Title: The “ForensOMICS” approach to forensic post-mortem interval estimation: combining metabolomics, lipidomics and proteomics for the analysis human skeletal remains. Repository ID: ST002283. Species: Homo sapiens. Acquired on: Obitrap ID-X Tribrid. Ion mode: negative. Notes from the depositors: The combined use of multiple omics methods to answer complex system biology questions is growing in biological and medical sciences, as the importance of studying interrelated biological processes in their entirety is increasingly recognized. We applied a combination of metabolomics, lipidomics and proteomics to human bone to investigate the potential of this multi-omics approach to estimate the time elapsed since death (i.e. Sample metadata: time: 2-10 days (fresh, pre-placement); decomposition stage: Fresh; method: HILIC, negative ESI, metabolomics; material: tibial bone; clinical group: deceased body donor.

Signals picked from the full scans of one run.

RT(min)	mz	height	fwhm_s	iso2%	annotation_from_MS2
8.65	1023.730	3.3e5	36	-
8.65	684.423	2.8e5	104	-
8.65	1030.724	2.6e5	32	-
8.66	921.700	1.4e6	27	-
8.66	777.622	8.4e5	10	18
8.68	817.641	1.3e6	6	13	SM 39:1;O2, C44H89N2O6P [M+HCOO]-
8.68	834.644	3.7e5	6	-
8.68	1017.714	2.4e5	12	-
8.69	951.743	2.2e6	24	-
8.69	1152.758	4.2e5	5	25	C59H110NO20-
8.69	1049.745	3.2e5	46	-
8.70	987.710	1.1e6	23	-
8.70	961.694	1.1e6	30	-
8.70	688.586	3.2e5	8	-
8.74	964.713	1.7e6	25	-
8.77	945.700	3.7e6	7	-
8.77	947.714	3.5e6	26	-
8.77	952.749	1.2e6	19	-
8.77	837.607	4.8e5	6	-
8.77	1016.743	2.8e5	22	-
8.81	791.637	6.8e5	5	15
8.81	935.752	3.6e5	7	-
8.82	973.729	2.8e6	25	-	C58H101O11-
8.82	989.725	2.1e6	46	-
8.82	612.555	8.4e5	5	11
8.83	817.653	7.9e5	6	15
8.83	961.767	4.0e5	18	-
8.83	751.607	2.8e5	6	28
8.83	839.619	2.6e5	14	-
8.86	1016.724	1.0e6	5	18	C54H101NO13 [M+HCOO]-
8.86	609.555	7.1e5	5	10	C37H73N2O4-
8.86	850.646	2.5e5	23	-
8.87	875.659	3.3e5	12	-
8.88	777.622	8.5e5	8	15
8.89	919.686	8.7e5	17	-
8.89	683.421	4.8e5	103	-
8.89	849.643	4.7e5	23	-
8.89	1033.750	4.2e5	36	-
8.89	1031.735	4.1e5	52	-
8.89	1013.724	3.4e5	53	-
8.91	1019.771	3.1e5	24	-
8.95	971.715	3.4e6	15	-
8.95	624.555	5.7e5	5	9	C38H74NO5-
8.95	731.439	3.5e5	134	-
8.95	937.734	2.8e5	14	-
8.96	993.645	3.5e5	5	-
8.97	857.672	1.9e7	5	16	C48H94N2O8P-
8.97	925.659	2.0e6	5	16	C49H95N2NaO10P-
8.97	847.643	3.9e5	5	-
8.97	797.648	3.7e5	4	-
8.97	987.629	3.2e5	5	23
8.98	1020.773	2.7e5	11	-
9.00	765.622	1.9e6	5	13
9.01	811.628	4.8e5	5	12	C47H87O10-
9.01	823.628	3.9e5	6	-
9.03	831.657	1.4e7	5	14
9.03	899.644	1.4e6	6	15
9.03	743.581	4.4e5	8	-
9.03	821.627	2.9e5	5	-
9.03	771.631	2.6e5	5	18
9.03	929.705	2.6e5	22	-
9.04	791.638	5.1e6	6	15
9.04	837.643	1.2e6	5	14	C49H89O10-
9.04	859.625	3.5e5	5	-
9.05	817.653	6.6e5	12	-
9.07	1017.755	5.9e5	44	-
9.08	1015.740	6.8e5	46	-
9.09	925.731	1.7e6	7	20
9.09	1009.751	9.2e5	20	31
9.09	983.734	9.1e5	23	29
9.09	772.483	5.8e5	99	-
9.10	1019.734	6.6e5	7	28
9.10	957.724	2.7e5	26	-
9.11	951.746	1.4e7	7	21
9.11	941.723	1.1e6	19	26
9.12	967.740	5.6e6	18	20
9.12	923.715	1.1e6	25	-
9.13	940.712	5.5e5	24	-
9.14	993.755	4.5e6	19	-
9.15	949.731	4.5e6	22	-
9.16	867.653	2.9e5	6	-
9.16	871.687	2.6e5	5	21
9.17	854.669	8.9e5	5	19	C49H92NO10-
9.18	1035.727	2.9e5	18	-
9.19	995.765	1.2e6	22	-
9.20	860.690	3.3e5	5	8
9.21	1061.743	2.8e5	19	-
9.22	828.654	1.1e6	5	15
9.23	893.669	2.5e5	8	-
9.26	622.575	8.0e5	5	14
9.27	965.725	4.2e6	25	-
9.27	1045.749	5.9e5	14	27
9.27	833.672	5.1e5	5	18	SM 40:0;O2, C45H93N2O6P [M+HCOO]-
9.28	977.761	9.7e6	15	22
9.28	991.741	4.5e6	22	-
9.29	638.570	5.8e6	5	11
9.29	975.746	4.0e6	22	-
9.29	628.542	5.6e5	5	26
9.31	690.602	6.6e6	6	13	C43H80NO5-
9.32	976.749	2.5e6	21	-
